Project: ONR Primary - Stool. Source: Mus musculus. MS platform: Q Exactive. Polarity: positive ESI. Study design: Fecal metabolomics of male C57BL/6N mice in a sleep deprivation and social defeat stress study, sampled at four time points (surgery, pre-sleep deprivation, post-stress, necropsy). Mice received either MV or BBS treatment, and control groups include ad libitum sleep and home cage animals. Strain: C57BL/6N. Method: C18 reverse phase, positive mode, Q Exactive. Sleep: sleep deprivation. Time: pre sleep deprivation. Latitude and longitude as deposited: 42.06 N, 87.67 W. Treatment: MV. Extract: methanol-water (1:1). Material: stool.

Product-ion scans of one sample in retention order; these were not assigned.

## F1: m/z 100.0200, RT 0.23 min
strong (>30%): 58.9982 77.0085 82.0139
medium (5-30%): 95.0189
weak (<5%): 58.9537 59.9990 78.0093 83.0145

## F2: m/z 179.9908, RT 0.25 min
strong (>30%): 156.9747 174.9853 179.9906
medium (5-30%): 133.0343 138.9640 161.0295
weak (<5%): 84.0809 110.0714 136.0755 157.0347 157.9757 161.9794 170.9903 175.9861

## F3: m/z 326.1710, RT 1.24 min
strong (>30%): 326.1679
medium (5-30%): 70.0654 95.0602 110.0713 112.0866 152.0944 156.0767 309.1418
weak (<5%): 51.0002 53.9339 60.9494 71.0857

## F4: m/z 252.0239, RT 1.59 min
strong (>30%): 233.0922 252.0238
medium (5-30%): 125.1433 163.0872 185.9660 187.8545 207.0769 234.0951
weak (<5%): 58.9518 116.0253

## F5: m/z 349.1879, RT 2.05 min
strong (>30%): 303.1811 349.1855
medium (5-30%): 84.0810 288.1693
weak (<5%): 299.2059 309.8412

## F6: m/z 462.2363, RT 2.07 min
strong (>30%): 462.2354
medium (5-30%): 72.0814 77.9067 78.0573 84.0809 349.7049 436.7517 444.2257

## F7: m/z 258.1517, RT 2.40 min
strong (>30%): 258.1516
medium (5-30%): 140.0680 214.1259
weak (<5%): 84.0807 96.0759 114.0360 162.8619

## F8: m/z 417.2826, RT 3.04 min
strong (>30%): 417.2829
medium (5-30%): 70.0654 72.0812 84.0813 132.0812 178.9992 254.2044
weak (<5%): 50.0308 144.9483 340.2569

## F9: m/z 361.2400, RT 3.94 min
strong (>30%): 361.2415
medium (5-30%): 61.0110 81.0699 83.0856 93.0695 95.0855 97.1011 107.0858 109.1010 119.0855 120.0804 121.1011 131.0874 137.0961

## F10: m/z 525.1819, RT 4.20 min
strong (>30%): 427.2160 445.2258
medium (5-30%): 409.2065 446.2266 525.1849
weak (<5%): 70.0654 79.0544 96.9374 147.1168 428.2182

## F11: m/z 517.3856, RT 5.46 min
strong (>30%): 228.0473 375.1159
medium (5-30%): 81.0701 499.0009

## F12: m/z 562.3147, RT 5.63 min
strong (>30%): 162.0550 190.0507 208.0608 355.2624
medium (5-30%): 51.0177 55.0776 95.0860 109.9920 111.0373 163.0584 232.7525 319.2386 326.0643 453.9800

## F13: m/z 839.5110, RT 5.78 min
strong (>30%): 411.1980 429.2086
medium (5-30%): 409.1821 410.1952 412.2017 427.1915 428.2052 430.2114 447.2184
weak (<5%): 441.1726

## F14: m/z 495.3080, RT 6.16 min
strong (>30%): 184.0732 495.3073
weak (<5%): 86.0964 124.9998 366.7933

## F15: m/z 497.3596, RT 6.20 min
strong (>30%): 497.3655
medium (5-30%): 184.0734 479.3134
weak (<5%): 67.0544 155.0103 347.2542 348.4233 389.1132

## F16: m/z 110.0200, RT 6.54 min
strong (>30%): 87.0041
medium (5-30%): 77.9989 96.0093
weak (<5%): 67.0545 72.9374 86.0064 88.0042 90.9477 97.0095

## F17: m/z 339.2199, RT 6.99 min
strong (>30%): 321.2095 339.2208
weak (<5%): 59.0844 86.3471 89.1709 110.6345 115.8261 183.5695

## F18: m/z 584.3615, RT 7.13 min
strong (>30%): 561.3462
medium (5-30%): 84.9596 543.3339 562.3509
weak (<5%): 84.0800 95.0857 107.0527 127.0377 140.0786 163.1758 331.1663 388.8186 544.3362 579.3550

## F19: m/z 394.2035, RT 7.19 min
strong (>30%): 123.0439 353.1768 371.1880
medium (5-30%): 277.2161 351.1615 372.1902
weak (<5%): 54.9925 73.8943 110.1151 115.9236 171.0792 182.8636

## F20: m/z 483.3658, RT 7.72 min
strong (>30%): 115.0364 483.3683
weak (<5%): 176.1923 424.7364

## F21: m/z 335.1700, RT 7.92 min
strong (>30%): 333.1508 335.1662
medium (5-30%): 72.9374 255.0677 331.1359
weak (<5%): 55.9517 67.0546 82.0476 90.9477 111.1287 215.0524 281.0975 283.1121 329.1179

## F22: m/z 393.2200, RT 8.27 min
strong (>30%): 329.1770 347.1876
medium (5-30%): 307.1361 309.1507 311.1644 327.1625 330.1815
weak (<5%): 72.9375 310.1531 312.1680 333.3183 348.1938 352.1935 390.9314

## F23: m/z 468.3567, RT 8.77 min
strong (>30%): 468.3566
medium (5-30%): 186.0650 305.2805
weak (<5%): 130.1015 187.0359

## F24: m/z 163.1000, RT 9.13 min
strong (>30%): 72.9373 113.9636 131.9741 163.0977
medium (5-30%): 71.9295 90.9476
weak (<5%): 55.9347 115.9432 122.0710 133.9531 136.0864 154.9901

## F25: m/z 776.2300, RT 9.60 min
strong (>30%): 73.0470 91.0573 167.0552 285.0087 299.0609 355.0695 359.0280
medium (5-30%): 149.0444 223.0635 225.0428 281.0504 356.0702 371.1005 429.0880

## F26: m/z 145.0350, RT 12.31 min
strong (>30%): 122.0191
medium (5-30%): 84.9597 97.0076 121.9660
weak (<5%): 62.9293 78.9971 102.9703 103.9553 104.0083 126.9556 145.0346
